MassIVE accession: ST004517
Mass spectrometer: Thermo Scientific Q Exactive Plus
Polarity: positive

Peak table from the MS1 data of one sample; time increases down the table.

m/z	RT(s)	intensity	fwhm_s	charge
566.5223	677	5.0e5	3	-
572.1825	677	4.7e5	3	-
574.8540	677	4.6e5	3	-
616.3649	677	3.3e6	3	3
408.3107	677	2.1e6	3	1
506.2780	677	1.9e6	3	1
593.5433	677	1.8e6	3	3
593.7104	677	1.5e6	3	-
389.2685	677	1.2e6	3	-
610.6901	677	1.1e6	4	3
605.0144	677	9.8e5	4	3
593.3759	677	7.3e5	4	-
577.3347	677	6.6e5	6	-
590.8724	677	5.8e5	3	-
557.6639	678	2.0e6	4	3
608.3856	678	1.6e6	2	-
600.8806	678	1.5e6	3	-
601.0480	678	1.3e6	5	-
546.3131	678	8.7e5	3	3
551.9885	678	7.6e5	4	-
599.3383	678	7.1e5	3	3
532.9729	678	6.7e5	5	3
605.3799	678	5.6e5	2	-
598.2105	678	5.5e5	3	-
581.1979	678	5.3e5	4	-
631.0405	679	2.6e6	3	3
572.3394	679	1.6e6	5	-
615.5560	679	1.3e6	3	-
623.0611	679	1.1e6	2	-
615.7238	679	9.8e5	3	-
625.3655	679	9.3e5	3	3
614.0146	679	8.7e5	3	3
348.2745	679	8.3e5	4	-
619.6900	679	8.3e5	3	3
295.2269	679	4.6e5	4	-
645.7158	680	2.3e6	4	3
622.8940	680	1.0e6	3	-
640.0404	680	8.3e5	3	3
547.6482	680	8.0e5	6	3
623.3071	680	7.3e5	10	1
634.3649	680	7.3e5	3	3
630.2320	680	7.2e5	2	-
630.3992	680	7.1e5	3	-
628.6899	680	6.9e5	3	3
622.7267	680	4.8e5	3	-
358.2588	681	1.4e6	4	-
562.3239	681	7.4e5	5	3
575.9984	681	6.0e5	3	-
403.1023	681	4.7e5	4	-
660.3913	681	2.5e6	3	3
654.7161	681	8.2e5	3	3
368.2643	681	8.1e5	8	1
405.2633	681	6.2e5	3	-
649.0408	681	6.1e5	3	3
643.6996	681	6.0e5	3	-
567.9332	681	5.6e5	2	-
565.6463	681	5.4e5	5	-
573.3608	681	5.0e5	2	-
574.5107	681	4.7e5	6	-
675.0668	682	2.0e6	3	3
574.3660	682	8.2e5	3	-
580.6560	682	8.1e5	5	-
576.9994	682	6.9e5	6	-
669.3912	682	6.7e5	4	3
582.3676	682	5.3e5	4	-
658.0402	682	5.0e5	4	3
663.7157	682	5.0e5	4	3
689.7425	683	1.8e6	4	3
599.6701	683	7.7e5	3	1
586.9444	683	6.9e5	3	-
591.6743	683	6.7e5	10	3
684.0672	683	4.6e5	7	3
672.7156	683	4.5e5	3	3
704.4175	684	1.6e6	4	3
470.3839	684	7.0e5	3	1
665.3868	684	6.5e5	6	-
693.0664	684	5.3e5	3	3
698.7419	684	5.2e5	3	3
488.7960	684	4.7e5	3	2
719.0929	685	1.5e6	4	3
304.1601	685	9.4e5	4	2
606.3498	685	7.7e5	4	3
621.0251	685	7.7e5	4	3
489.0470	685	6.2e5	3	-
469.1103	685	4.0e6	3	1
607.3123	685	3.4e6	4	1
555.0861	685	2.0e6	6	-
554.8352	685	1.8e6	6	2
733.7683	685	1.3e6	3	3
499.8027	685	9.5e5	3	2
500.0537	685	8.0e5	3	-
643.3611	685	7.6e5	4	-
542.3161	685	6.1e5	6	-
555.5874	685	5.9e5	6	-
694.4017	685	5.8e5	6	3
385.0911	685	5.3e5	3	-
679.7265	685	5.1e5	6	3
728.4270	685	5.0e5	2	-
713.4170	685	4.8e5	4	3
566.0925	686	2.3e6	6	-
565.8417	686	2.2e6	6	2
510.8091	686	1.1e6	3	2
511.0599	686	1.1e6	3	-
564.3295	686	9.0e5	6	-
553.3220	686	8.3e5	6	-
566.5938	686	7.8e5	6	-
748.4439	686	7.7e5	5	3
635.7004	686	7.7e5	7	3
548.8150	686	7.2e5	6	-
665.0509	686	7.1e5	8	-
564.0787	686	6.8e5	6	2
549.0662	686	6.8e5	6	-
709.0772	686	4.9e5	6	1
588.1055	687	2.5e6	6	-
587.8547	687	2.3e6	6	2
512.2674	687	2.3e6	3	1
577.0990	687	2.3e6	6	2
576.8483	687	2.0e6	6	2
521.8155	687	1.3e6	3	2
522.0663	687	1.2e6	3	2
92.0368	687	1.2e6	126	-
575.3360	687	9.0e5	6	-
579.5928	687	8.9e5	5	-
575.0853	687	8.6e5	6	-
571.0791	687	8.6e5	5	-
588.6068	687	8.3e5	6	-
583.5982	687	8.0e5	5	2
583.8492	687	7.7e5	6	2
650.3754	687	7.6e5	8	3
568.5860	687	7.4e5	6	-
570.8283	687	7.3e5	5	2
559.8216	687	7.1e5	6	-
560.0728	687	6.9e5	6	2
579.3411	687	6.9e5	5	2
763.1194	687	6.7e5	4	3
723.7529	687	6.1e5	6	3
572.5918	687	5.7e5	6	2
524.5597	687	5.6e5	4	-
509.2963	687	5.1e5	3	-
517.8103	687	5.0e5	3	2
513.5535	687	4.5e5	6	-
599.1120	688	2.9e6	6	-
598.8611	688	2.6e6	6	2
544.0794	688	1.9e6	4	-
533.0729	688	1.6e6	4	-
543.8284	688	1.5e6	4	2
532.8221	688	1.5e6	4	2
258.1613	688	9.2e5	5	-
599.6134	688	9.1e5	6	-
594.8557	688	8.9e5	6	-
586.3421	688	8.8e5	5	-
594.6046	688	8.2e5	5	2
590.5991	688	8.0e5	5	2
582.0853	688	6.8e5	6	2
581.8344	688	6.7e5	5	-
528.8166	688	6.5e5	3	-
531.0592	688	6.1e5	6	2
544.5809	688	5.8e5	6	-
527.0529	688	5.8e5	6	-
590.3492	688	5.6e5	8	-
539.8228	688	5.4e5	6	2
535.3149	688	5.4e5	3	-
528.5650	688	5.2e5	4	2
586.0918	688	5.1e5	6	2
520.3028	688	5.1e5	3	-
777.7947	688	5.1e5	4	3
531.3096	688	5.1e5	7	-
524.3090	688	5.0e5	6	-
516.0463	688	4.9e5	2	-
533.5743	688	4.7e5	3	-
520.0522	688	4.6e5	6	2
621.1251	689	2.4e6	6	2
610.1187	689	2.3e6	6	2
609.8679	689	2.1e6	6	2
620.8743	689	1.9e6	6	2
597.3484	689	9.2e5	5	-
604.0986	689	9.1e5	5	-
592.8415	689	8.3e5	5	2
605.8621	689	8.0e5	6	-
593.0919	689	8.0e5	6	-
608.3552	689	7.8e5	5	-
538.0594	689	7.5e5	6	-
601.6056	689	7.3e5	5	-
605.6110	689	7.3e5	5	2
597.0979	689	7.2e5	5	2
612.6120	689	6.6e5	5	-
550.5786	689	6.6e5	3	2
546.5726	689	6.6e5	3	-
616.6175	689	6.6e5	5	2
525.3106	689	6.4e5	4	2
608.1044	689	6.4e5	5	2
539.5718	689	6.4e5	3	2
550.8292	689	6.1e5	6	-
537.8084	689	6.0e5	6	-
546.3218	689	6.0e5	3	2
535.5664	689	5.9e5	6	-
542.0655	689	5.7e5	6	-
514.5547	689	5.5e5	3	-
525.5614	689	4.8e5	3	-
601.8554	689	4.6e5	4	-
